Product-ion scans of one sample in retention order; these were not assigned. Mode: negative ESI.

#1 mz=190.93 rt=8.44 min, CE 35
146.94 ; intensité 100

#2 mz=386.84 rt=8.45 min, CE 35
340.83 ; intensité 100 / 368.87 ; intensité 14

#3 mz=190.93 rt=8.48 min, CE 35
146.83 ; intensité 100

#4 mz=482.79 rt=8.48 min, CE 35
174.94 ; intensité 3 / 190.87 ; intensité 4 / 336.89 ; intensité 100 / 347.36 ; intensité 3 / 348.99 ; intensité 19 / 392.79 ; intensité 7 / 396.90 ; intensité 5 / 404.18 ; intensité 3 / 404.94 ; intensité 4 / 414.87 ; intensité 15 / 436.53 ; intensité 23 / 438.84 ; intensité 7 / 451.96 ; intensité 8 / 464.83 ; intensité 5

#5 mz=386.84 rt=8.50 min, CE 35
314.26 ; intensité 4 / 337.30 ; intensité 5 / 340.98 ; intensité 100 / 342.10 ; intensité 8 / 342.76 ; intensité 4 / 368.96 ; intensité 23 / 373.22 ; intensité 4

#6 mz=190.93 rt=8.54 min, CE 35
146.96 ; intensité 100

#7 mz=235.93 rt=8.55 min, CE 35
145.87 ; intensité 100 / 191.72 ; intensité 23

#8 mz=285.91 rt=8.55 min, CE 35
239.91 ; intensité 100 / 241.90 ; intensité 9

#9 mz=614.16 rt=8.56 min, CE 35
507.93 ; intensité 30 / 523.59 ; intensité 18 / 525.61 ; intensité 69 / 552.73 ; intensité 25 / 560.21 ; intensité 41 / 567.79 ; intensité 100 / 606.89 ; intensité 79

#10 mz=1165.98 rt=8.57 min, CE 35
906.21 ; intensité 39 / 1006.05 ; intensité 100 / 1135.47 ; intensité 14

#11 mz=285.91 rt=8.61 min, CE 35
239.95 ; intensité 100 / 241.92 ; intensité 11 / 243.39 ; intensité 3 / 267.84 ; intensité 10

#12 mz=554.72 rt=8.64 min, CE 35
364.86 ; intensité 4 / 370.20 ; intensité 3 / 408.82 ; intensité 23 / 470.96 ; intensité 4 / 480.71 ; intensité 100 / 481.42 ; intensité 4 / 498.00 ; intensité 15 / 498.66 ; intensité 14 / 510.53 ; intensité 6 / 537.10 ; intensité 3

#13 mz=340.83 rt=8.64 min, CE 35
184.95 ; intensité 4 / 190.92 ; intensité 6 / 194.96 ; intensité 4 / 250.93 ; intensité 4 / 294.99 ; intensité 52 / 296.91 ; intensité 100 / 312.78 ; intensité 9 / 322.93 ; intensité 26

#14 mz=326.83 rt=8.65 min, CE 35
180.88 ; intensité 100 / 182.87 ; intensité 18 / 185.06 ; intensité 8 / 197.37 ; intensité 3 / 231.07 ; intensité 3 / 263.15 ; intensité 5 / 282.20 ; intensité 4 / 282.89 ; intensité 53 / 308.76 ; intensité 11 / 309.40 ; intensité 12

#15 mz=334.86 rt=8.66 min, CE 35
145.00 ; intensité 7 / 146.93 ; intensité 4 / 188.95 ; intensité 43 / 190.92 ; intensité 54 / 216.88 ; intensité 4 / 245.07 ; intensité 3 / 260.97 ; intensité 8 / 288.23 ; intensité 6 / 288.88 ; intensité 6 / 290.86 ; intensité 100 / 307.46 ; intensité 4 / 312.42 ; intensité 6 / 316.94 ; intensité 12

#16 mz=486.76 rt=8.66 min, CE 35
338.86 ; intensité 4 / 340.99 ; intensité 21 / 439.88 ; intensité 13 / 440.99 ; intensité 100 / 442.74 ; intensité 5 / 458.93 ; intensité 3 / 468.90 ; intensité 78 / 486.37 ; intensité 5

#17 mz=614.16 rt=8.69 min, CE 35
474.56 ; intensité 55 / 521.65 ; intensité 46 / 567.64 ; intensité 67 / 578.41 ; intensité 29 / 591.42 ; intensité 79 / 592.33 ; intensité 97 / 596.82 ; intensité 14 / 607.52 ; intensité 100

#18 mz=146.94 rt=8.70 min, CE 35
102.91 ; intensité 100

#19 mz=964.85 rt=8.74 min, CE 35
890.71 ; intensité 8 / 897.55 ; intensité 30 / 918.43 ; intensité 100 / 947.04 ; intensité 14

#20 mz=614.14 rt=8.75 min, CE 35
467.67 ; intensité 21 / 498.93 ; intensité 11 / 523.56 ; intensité 15 / 524.93 ; intensité 15 / 525.99 ; intensité 16 / 526.79 ; intensité 12 / 534.22 ; intensité 13 / 541.37 ; intensité 11 / 568.14 ; intensité 16 / 569.18 ; intensité 49 / 577.07 ; intensité 14 / 591.39 ; intensité 100 / 596.89 ; intensité 22 / 604.67 ; intensité 81 / 611.85 ; intensité 21

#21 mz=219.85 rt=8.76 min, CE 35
173.09 ; intensité 6 / 175.99 ; intensité 7 / 201.85 ; intensité 100 / 204.96 ; intensité 35 / 219.88 ; intensité 11

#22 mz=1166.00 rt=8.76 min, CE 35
470.07 ; intensité 32 / 806.31 ; intensité 6 / 906.13 ; intensité 7 / 1006.00 ; intensité 100 / 1119.74 ; intensité 9

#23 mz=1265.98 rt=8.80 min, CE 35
1006.33 ; intensité 34 / 1106.03 ; intensité 100 / 1251.09 ; intensité 54

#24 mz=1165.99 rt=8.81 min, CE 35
1006.05 ; intensité 100

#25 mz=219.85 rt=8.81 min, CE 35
128.10 ; intensité 5 / 146.09 ; intensité 4 / 147.03 ; intensité 5 / 173.02 ; intensité 12 / 183.84 ; intensité 4 / 189.58 ; intensité 10 / 201.86 ; intensité 100 / 204.85 ; intensité 43 / 220.01 ; intensité 21

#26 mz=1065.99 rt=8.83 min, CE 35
686.22 ; intensité 17 / 701.33 ; intensité 7 / 906.21 ; intensité 100

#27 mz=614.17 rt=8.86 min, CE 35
523.88 ; intensité 44 / 535.65 ; intensité 61 / 558.79 ; intensité 65 / 567.80 ; intensité 98 / 568.53 ; intensité 37 / 582.47 ; intensité 100 / 595.39 ; intensité 26

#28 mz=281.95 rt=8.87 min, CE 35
236.03 ; intensité 100 / 237.79 ; intensité 3 / 245.91 ; intensité 4 / 264.03 ; intensité 23

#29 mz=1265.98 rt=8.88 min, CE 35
1006.00 ; intensité 19 / 1106.10 ; intensité 100

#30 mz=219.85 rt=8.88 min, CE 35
147.04 ; intensité 6 / 172.99 ; intensité 12 / 175.88 ; intensité 9 / 176.61 ; intensité 4 / 183.99 ; intensité 5 / 201.78 ; intensité 100 / 204.94 ; intensité 29 / 219.82 ; intensité 4

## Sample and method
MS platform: LTQ-FT (Thermo Fisher Scientific)
This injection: blank injection
Data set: LC-MS analysis of parsley
Repository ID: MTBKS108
